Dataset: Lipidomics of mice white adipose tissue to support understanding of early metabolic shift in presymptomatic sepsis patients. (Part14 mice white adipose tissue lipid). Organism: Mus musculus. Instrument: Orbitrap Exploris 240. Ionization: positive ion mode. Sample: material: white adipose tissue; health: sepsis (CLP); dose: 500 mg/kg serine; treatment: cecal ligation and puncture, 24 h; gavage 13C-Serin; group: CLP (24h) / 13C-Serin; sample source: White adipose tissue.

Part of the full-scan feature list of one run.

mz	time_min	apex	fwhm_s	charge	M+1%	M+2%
831.695	13.60	4.2e6	5	1	39	22
824.615	13.60	1.8e6	4	1	60	-
851.637	13.60	1.6e6	3	1	71	-
355.284	13.60	1.4e6	5	-	-	-
930.694	13.60	1.2e6	3	-	-	-
359.029	13.60	1.2e6	5	-	-	-
903.656	13.60	1.1e6	4	-	-	-
1372.361	13.60	8.8e5	3	-	-	-
285.010	13.60	7.0e5	5	-	-	-
828.693	13.61	4.2e6	4	1	55	21
1168.256	13.61	3.0e6	4	1	111	81
809.652	13.61	2.5e6	5	1	49	-
1167.257	13.61	2.4e6	4	-	-	-
1148.158	13.61	2.2e6	3	-	-	-
735.696	13.61	1.9e6	3	-	-	-
355.070	13.61	1.4e6	4	-	-	-
850.674	13.61	1.3e6	4	-	-	-
1398.159	13.61	1.2e6	3	-	-	-
812.613	13.61	1.1e6	3	-	-	-
477.394	13.61	1.1e6	7	-	-	-
299.062	13.61	1.0e6	5	-	-	-
268.979	13.61	9.2e5	4	-	-	-
1111.293	13.61	8.2e5	3	-	-	-
762.662	13.63	3.6e6	4	1	64	-
1187.352	13.63	2.9e6	5	-	-	-
741.542	13.63	2.8e6	3	1	51	-
920.637	13.63	1.3e6	5	-	-	-
1251.285	13.63	7.9e5	10	1	118	-
925.271	13.64	4.4e6	4	1	83	52
924.270	13.64	4.4e6	5	-	-	-
721.538	13.64	3.3e6	3	-	-	-
625.517	13.64	2.6e6	3	1	40	-
751.664	13.64	2.3e6	5	-	-	-
568.566	13.64	1.4e6	3	-	-	-
582.583	13.64	1.1e6	5	-	-	-
614.535	13.64	9.1e5	3	-	-	-
566.550	13.64	8.3e5	8	-	-	-
698.571	13.64	7.8e5	3	-	-	-
287.237	13.64	7.4e5	3	-	-	-
540.535	13.65	5.7e6	4	1	44	-
596.598	13.65	5.6e6	3	1	51	-
1136.253	13.65	4.1e6	6	1	77	44
493.462	13.65	3.7e6	6	1	44	-
764.677	13.65	3.2e6	5	1	52	-
591.496	13.65	3.0e6	3	1	34	-
814.283	13.65	2.9e6	3	-	-	-
815.285	13.65	2.5e6	4	1	63	41
651.496	13.65	2.1e6	3	1	36	-
403.284	13.65	1.8e6	4	-	-	-
667.472	13.65	8.9e5	3	-	-	-
489.431	13.65	8.3e5	5	-	-	-
657.485	13.66	6.3e6	5	1	43	21
586.542	13.66	4.3e6	3	1	44	-
551.503	13.66	4.2e6	4	1	37	-
1134.254	13.66	3.9e6	10	-	-	-
682.574	13.66	1.2e6	4	-	-	-
610.574	13.66	7.0e5	8	-	-	-
619.530	13.67	5.4e6	4	1	44	-
379.284	13.67	4.5e6	4	-	-	-
646.577	13.67	4.1e6	4	1	45	17
629.551	13.67	3.2e6	3	1	45	-
481.461	13.67	2.4e6	3	-	-	-
1191.317	13.67	2.2e6	4	1	82	65
1290.047	13.67	1.9e6	3	1	91	-
826.673	13.67	1.7e6	5	-	-	-
872.637	13.67	1.7e6	5	1	49	-
682.635	13.67	1.6e6	4	-	-	-
411.347	13.67	1.5e6	4	-	-	-
1190.320	13.67	1.4e6	4	-	-	-
677.587	13.67	1.1e6	9	-	-	-
365.320	13.67	9.8e5	3	-	-	-
1304.065	13.67	9.7e5	3	1	76	-
1210.018	13.67	9.1e5	3	-	-	-
706.636	13.67	8.8e5	5	-	-	-
1367.109	13.67	7.7e5	5	-	-	-
782.646	13.67	7.1e5	5	-	-	-
800.663	13.68	4.9e6	3	1	61	-
1384.086	13.68	3.8e6	3	1	118	48
596.526	13.68	2.8e6	5	-	-	-
1354.076	13.68	2.4e6	5	1	81	45
892.744	13.68	2.0e6	3	1	41	-
475.378	13.68	1.7e6	5	-	-	-
743.282	13.68	1.4e6	3	-	-	-
1320.058	13.68	1.2e6	3	1	90	-
1133.274	13.68	1.2e6	3	-	-	-
707.591	13.68	1.1e6	4	-	-	-
684.240	13.68	8.3e5	4	-	-	-
1386.193	13.68	8.2e5	7	1	136	-
690.567	13.69	5.0e6	8	1	40	-
843.701	13.69	3.8e6	4	-	-	-
1448.118	13.69	3.6e6	4	1	103	65
844.702	13.69	3.5e6	3	1	41	-
567.498	13.69	3.0e6	4	1	53	-
771.625	13.69	2.7e6	4	-	-	-
742.283	13.69	1.6e6	3	-	-	-
341.305	13.70	5.6e6	4	1	22	-
846.623	13.70	3.7e6	6	1	60	-
822.659	13.70	2.1e6	4	-	-	-
640.584	13.70	1.5e6	8	1	36	-
626.572	13.70	1.3e6	3	-	-	-
590.484	13.70	1.1e6	5	-	-	-
507.477	13.70	1.1e6	5	-	-	-
685.618	13.70	9.9e5	3	-	-	-
839.699	13.70	7.8e5	4	-	-	-
1442.256	13.70	7.8e5	5	1	96	-
572.525	13.71	1.7e6	7	1	52	-
640.623	13.71	1.1e6	5	1	57	-
1444.257	13.71	1.1e6	5	1	79	-
613.595	13.71	7.6e5	8	-	-	-
864.645	13.71	7.2e5	12	-	-	-
892.679	13.72	6.2e6	5	1	64	19
617.512	13.72	2.3e6	3	1	37	-
1436.116	13.72	1.7e6	3	1	94	48
665.512	13.72	1.5e6	4	-	-	-
628.588	13.72	9.5e5	5	1	43	-
577.520	13.72	9.1e5	4	-	-	-
677.511	13.72	8.6e5	5	-	-	-
702.602	13.72	8.6e5	3	-	-	-
577.481	13.72	8.0e5	3	-	-	-
1072.307	13.72	7.8e5	8	-	-	-
667.528	13.73	3.9e6	4	1	47	-
707.620	13.73	3.6e6	3	-	-	-
744.615	13.73	3.5e6	5	1	65	-
721.539	13.73	2.8e6	4	-	-	-
1353.207	13.73	2.3e6	3	1	108	71
780.707	13.73	2.2e6	3	-	-	-
817.686	13.73	1.9e6	4	1	82	35
1296.143	13.73	1.9e6	3	1	98	107
704.619	13.73	1.7e6	7	1	53	-
1352.207	13.73	1.4e6	3	-	-	-
653.512	13.73	1.3e6	10	1	46	-
363.253	13.73	1.1e6	3	-	-	-
690.602	13.73	1.0e6	7	1	50	-
696.650	13.73	9.6e5	3	1	69	-
621.531	13.73	8.5e5	8	-	-	-
555.497	13.73	8.0e5	3	-	-	-
729.601	13.74	2.4e6	3	-	-	-
848.619	13.74	1.6e6	5	1	56	-
539.503	13.74	1.2e6	6	1	42	-
695.522	13.74	8.0e5	9	-	-	-
753.600	13.76	2.0e6	10	-	-	-
688.618	13.76	1.8e6	7	-	-	-
859.726	13.76	1.7e6	4	1	61	-
831.694	13.76	1.6e6	4	1	51	-
953.302	13.76	8.9e5	4	1	87	56
659.500	13.76	8.0e5	3	-	-	-
643.528	13.77	2.7e6	5	1	42	-
980.332	13.77	2.2e6	4	1	89	98
1192.315	13.77	1.6e6	4	-	-	-
644.562	13.77	1.4e6	4	-	-	-
1190.315	13.77	1.3e6	3	-	-	-
339.289	13.77	1.1e6	4	-	-	-
740.619	13.78	3.4e6	4	1	40	-
612.592	13.78	1.4e6	9	-	-	-
556.530	13.78	1.2e6	12	-	-	-
889.233	13.78	1.0e6	3	1	68	70
481.462	13.79	5.9e6	4	1	42	-
652.622	13.79	5.8e6	5	1	41	11
754.600	13.79	2.0e6	8	-	-	-
674.606	13.79	1.1e6	5	-	-	-
683.524	13.79	7.5e5	4	-	-	-
1011.723	13.79	7.4e5	3	-	-	-
678.567	13.80	5.2e6	4	-	-	-
822.661	13.80	3.3e6	3	1	46	-
751.588	13.80	2.5e6	7	1	52	-
803.696	13.80	2.3e6	9	-	-	-
848.718	13.80	1.3e6	3	-	-	-
692.660	13.80	1.2e6	7	-	-	-
878.723	13.80	8.8e5	3	-	-	-
869.682	13.81	3.4e6	7	1	25	-
688.587	13.81	2.9e6	4	1	58	-
594.583	13.81	2.8e6	4	1	38	-
830.710	13.81	1.2e6	4	-	-	-
1058.255	13.81	1.2e6	5	1	93	84
576.572	13.81	1.0e6	4	-	-	-
716.524	13.81	8.5e5	7	-	-	-
634.541	13.82	6.0e6	5	1	41	-
761.649	13.82	5.2e6	4	-	-	-
790.692	13.82	5.0e6	9	1	50	-
203.179	13.82	4.9e6	3	1	15	-
240.269	13.82	4.7e6	5	1	18	-
605.514	13.82	4.0e6	3	1	40	-
598.541	13.82	3.4e6	7	1	48	-
742.599	13.82	3.1e6	5	1	45	-
739.585	13.82	2.7e6	4	1	67	-
620.598	13.82	1.9e6	4	1	38	45
1232.003	13.82	1.5e6	3	1	76	-
1398.102	13.82	1.3e6	4	1	117	62
1328.060	13.82	1.2e6	5	-	-	-
1424.120	13.82	1.1e6	5	-	-	-
628.549	13.82	1.0e6	5	-	-	-
431.315	13.82	9.1e5	3	-	-	-
727.582	13.82	8.8e5	3	-	-	-
689.620	13.82	8.6e5	7	-	-	-
581.514	13.82	8.5e5	6	-	-	-
566.550	13.82	7.7e5	3	-	-	-
1236.177	13.83	6.6e6	4	1	119	-
672.591	13.83	4.2e6	4	1	44	-
519.477	13.83	4.0e6	4	1	48	11
1232.272	13.83	2.7e6	6	1	116	-
832.663	13.83	2.3e6	5	1	73	25
905.680	13.83	2.2e6	4	1	60	-
799.640	13.83	1.4e6	3	-	-	-
927.663	13.83	1.3e6	3	1	51	-
1087.162	13.83	1.2e6	3	1	79	-
1086.159	13.83	1.1e6	3	-	-	-
205.195	13.83	8.5e5	3	-	-	-
1302.045	13.83	8.5e5	4	1	90	62
536.504	13.83	7.7e5	4	-	-	-
755.560	13.83	7.4e5	9	-	-	-
479.446	13.83	7.3e5	7	-	-	-
1176.210	13.84	5.7e6	5	1	102	104
1292.239	13.84	3.7e6	5	1	128	-
1075.288	13.84	3.0e6	4	1	105	70
741.600	13.84	2.9e6	5	-	-	-
1074.288	13.84	2.7e6	4	-	-	-
800.613	13.84	2.1e6	5	1	52	-
794.682	13.84	1.3e6	4	1	61	27
757.574	13.84	7.5e5	4	1	50	-
784.668	13.85	4.6e6	4	1	51	-
792.708	13.85	4.4e6	5	1	49	-
624.592	13.85	2.2e6	3	1	40	-
844.668	13.85	1.9e6	5	-	-	-
806.648	13.85	1.7e6	5	1	63	-
606.582	13.85	1.4e6	4	1	43	-
664.624	13.87	6.3e6	5	1	45	-
789.684	13.87	3.3e6	5	-	-	-
638.608	13.87	2.8e6	9	1	41	-
812.681	13.87	2.5e6	7	-	-	-
582.545	13.87	1.8e6	4	1	49	-
774.603	13.87	1.2e6	6	-	-	-
587.501	13.87	7.5e5	5	-	-	-
761.568	13.88	2.3e6	4	1	49	17
768.613	13.88	2.0e6	4	1	42	-
646.577	13.88	1.9e6	5	1	53	-
850.632	13.88	1.8e6	3	1	57	-
1083.257	13.88	1.5e6	3	1	83	60
565.519	13.88	1.5e6	5	1	47	-
1082.255	13.88	1.3e6	3	-	-	-
686.607	13.88	1.1e6	5	1	41	-
777.542	13.88	1.0e6	5	1	57	-
629.552	13.88	1.0e6	5	-	-	-
669.543	13.88	9.0e5	5	1	51	-
715.585	13.88	7.2e5	7	-	-	-
904.680	13.88	7.0e5	3	-	-	-
698.255	13.89	1.5e6	5	1	69	47
706.635	13.90	3.4e6	9	1	52	-
800.679	13.90	3.4e6	3	-	-	-
827.699	13.90	3.0e6	7	1	67	27
668.594	13.90	2.3e6	4	1	54	-
628.603	13.90	2.3e6	4	1	54	-
824.616	13.90	2.2e6	4	1	54	-
719.702	13.90	1.7e6	4	1	53	-
749.570	13.91	3.6e6	4	1	53	-
848.676	13.91	2.1e6	4	1	74	-
765.541	13.91	1.4e6	4	1	57	-
904.739	13.91	8.4e5	3	-	-	-
621.601	13.91	7.2e5	3	-	-	-
676.624	13.92	5.9e6	4	1	46	8
655.528	13.92	4.4e6	7	1	42	10
1074.287	13.92	3.5e6	5	1	106	108
698.605	13.92	2.8e6	3	1	52	-
774.638	13.92	2.3e6	3	1	45	-
658.613	13.92	2.3e6	3	1	57	-
722.528	13.92	1.4e6	11	-	-	-
603.497	13.92	8.4e5	12	-	-	-
842.712	13.92	7.2e5	4	-	-	-
1248.374	13.93	5.7e6	3	1	114	-
1262.380	13.93	5.4e6	4	1	119	-
1131.350	13.93	2.7e6	4	-	-	-
1261.373	13.93	2.4e6	5	-	-	-
804.648	13.93	2.4e6	5	1	54	-
1130.349	13.93	2.3e6	5	-	-	-
1242.276	13.93	2.2e6	4	1	105	74
1221.163	13.93	1.8e6	3	1	92	-
1116.243	13.93	1.3e6	3	1	105	85
671.501	13.93	1.2e6	7	-	-	-
355.070	13.93	8.2e5	3	-	-	-
359.028	13.93	7.9e5	4	-	-	-
299.062	13.93	7.7e5	5	-	-	-
553.519	13.93	7.3e5	3	-	-	-
691.528	13.94	5.0e6	6	1	58	15
738.550	13.94	2.6e6	42	-	-	-
1190.314	13.94	2.3e6	5	1	118	103
707.501	13.94	2.0e6	6	-	-	-
708.510	13.94	1.9e6	9	1	38	-
1241.274	13.94	1.6e6	4	-	-	-
728.619	13.94	1.5e6	6	-	-	-
589.480	13.94	1.3e6	5	-	-	-
1247.355	13.94	1.1e6	3	-	-	-
823.667	13.94	1.1e6	5	-	-	-
785.648	13.94	9.5e5	6	-	-	-
1174.304	13.94	7.1e5	3	-	-	-
714.604	13.95	3.5e6	5	1	52	-
1134.254	13.95	2.9e6	4	1	81	87
742.635	13.95	2.0e6	4	1	50	-
584.525	13.95	1.5e6	4	-	-	-
764.637	13.95	1.3e6	4	1	57	-
395.352	13.95	1.2e6	9	-	-	-
341.305	13.95	1.2e6	3	-	-	-
826.629	13.95	9.5e5	7	-	-	-
702.603	13.96	4.7e6	5	1	53	-
907.696	13.96	2.9e6	3	1	61	33
240.269	13.96	2.2e6	4	-	-	-
716.618	13.96	1.8e6	3	1	53	-
775.586	13.96	1.2e6	4	1	67	-
643.530	13.96	1.2e6	3	1	32	-
929.678	13.96	1.1e6	4	1	86	-
712.588	13.96	8.5e5	4	-	-	-
1096.399	13.97	5.1e6	3	1	90	98
564.644	13.97	4.0e6	3	1	47	-
607.530	13.97	3.0e6	3	1	41	-
702.515	13.97	2.6e6	3	1	69	-
1236.176	13.97	2.4e6	4	-	-	-
1293.240	13.97	2.3e6	3	1	120	68
1068.366	13.97	1.9e6	3	1	93	76
826.693	13.97	1.9e6	5	-	-	-
828.649	13.97	1.9e6	4	1	59	-
1082.369	13.97	1.8e6	3	1	70	59
1292.237	13.97	1.8e6	4	-	-	-
1272.034	13.97	1.4e6	3	-	-	-
1081.363	13.97	1.3e6	3	-	-	-
1292.061	13.97	1.2e6	3	1	89	-
670.577	13.97	1.2e6	3	-	-	-
1240.175	13.97	1.1e6	3	-	-	-
1382.290	13.97	1.1e6	10	1	117	-
860.637	13.97	1.0e6	5	-	-	-
818.224	13.97	8.5e5	3	-	-	-
708.649	13.97	7.5e5	6	-	-	-
387.347	13.97	7.5e5	3	-	-	-
646.577	13.98	5.4e6	4	1	48	-
1056.277	13.98	3.6e6	4	1	99	106
1236.035	13.98	2.3e6	3	1	82	-
798.661	13.98	2.1e6	6	1	42	-
365.269	13.98	1.9e6	4	1	33	-
1112.340	13.98	1.7e6	3	1	96	106
389.305	13.98	1.4e6	5	-	-	-
570.546	13.98	1.1e6	9	1	33	-
694.632	13.98	1.1e6	5	-	-	-
631.470	13.98	7.3e5	3	-	-	-
830.663	14.00	2.6e6	6	1	41	-
634.541	14.00	2.0e6	4	1	41	-
615.496	14.00	1.8e6	5	1	43	-
381.300	14.00	1.7e6	4	-	-	-
854.664	14.00	1.6e6	4	1	56	-
377.269	14.00	8.8e5	4	-	-	-
857.713	14.00	8.0e5	3	-	-	-
429.300	14.00	7.2e5	3	-	-	-
1322.322	14.00	7.0e5	4	1	113	-
860.327	14.01	2.4e6	3	-	-	-
861.327	14.01	2.2e6	3	1	72	39
1342.077	14.01	1.6e6	3	-	-	-
1344.089	14.01	1.5e6	3	-	-	-
859.727	14.01	9.3e5	4	1	44	-
1450.131	14.02	4.6e6	3	1	79	-
848.676	14.02	4.4e6	3	1	63	-
710.666	14.02	3.6e6	3	1	47	-
814.688	14.02	2.3e6	6	-	-	-
1448.116	14.02	2.2e6	3	1	100	-
1140.733	14.02	1.7e6	3	1	91	-
904.739	14.02	1.5e6	3	1	50	-
475.378	14.02	1.2e6	3	-	-	-
818.722	14.02	8.7e5	7	-	-	-
806.722	14.03	3.1e6	5	1	59	-
1130.349	14.03	3.1e6	4	1	101	100
831.698	14.03	2.3e6	5	1	66	25
880.679	14.03	2.2e6	8	1	48	22
596.597	14.03	1.8e6	4	-	-	-
1205.239	14.03	9.2e5	3	1	70	-
1067.643	14.03	9.2e5	3	1	62	-
518.493	14.03	8.7e5	4	-	-	-
718.632	14.03	7.5e5	10	-	-	-
666.687	14.04	2.5e6	3	1	40	-
594.524	14.04	1.7e6	3	1	61	-
1074.287	14.05	4.9e6	5	1	104	101
711.554	14.05	4.2e6	3	1	42	-
593.598	14.05	3.8e6	5	1	36	-
681.543	14.05	2.8e6	4	1	49	-
727.527	14.05	1.3e6	4	-	-	-
692.656	14.05	1.2e6	3	1	47	-
829.633	14.06	3.6e6	3	-	-	-
749.571	14.06	2.6e6	2	-	-	-
880.740	14.06	1.3e6	3	1	52	-
463.450	14.07	4.9e6	5	1	35	-
692.619	14.07	4.7e6	8	1	68	-
1356.091	14.07	3.6e6	3	1	91	58
203.179	14.07	3.5e6	3	-	-	-
240.269	14.07	3.3e6	3	-	-	-
619.529	14.07	3.0e6	3	1	36	-
688.622	14.07	2.2e6	4	-	-	-
653.549	14.07	1.6e6	3	-	-	-
761.569	14.07	1.5e6	3	-	-	-
480.477	14.07	1.4e6	5	-	-	-
781.632	14.07	7.0e5	5	-	-	-
782.632	14.08	4.0e6	4	1	79	-
613.558	14.08	1.9e6	10	-	-	-
624.630	14.08	1.6e6	5	-	-	-
625.630	14.08	1.4e6	3	-	-	-
799.543	14.08	1.1e6	4	-	-	-
274.274	14.09	7.3e5	10	-	-	-
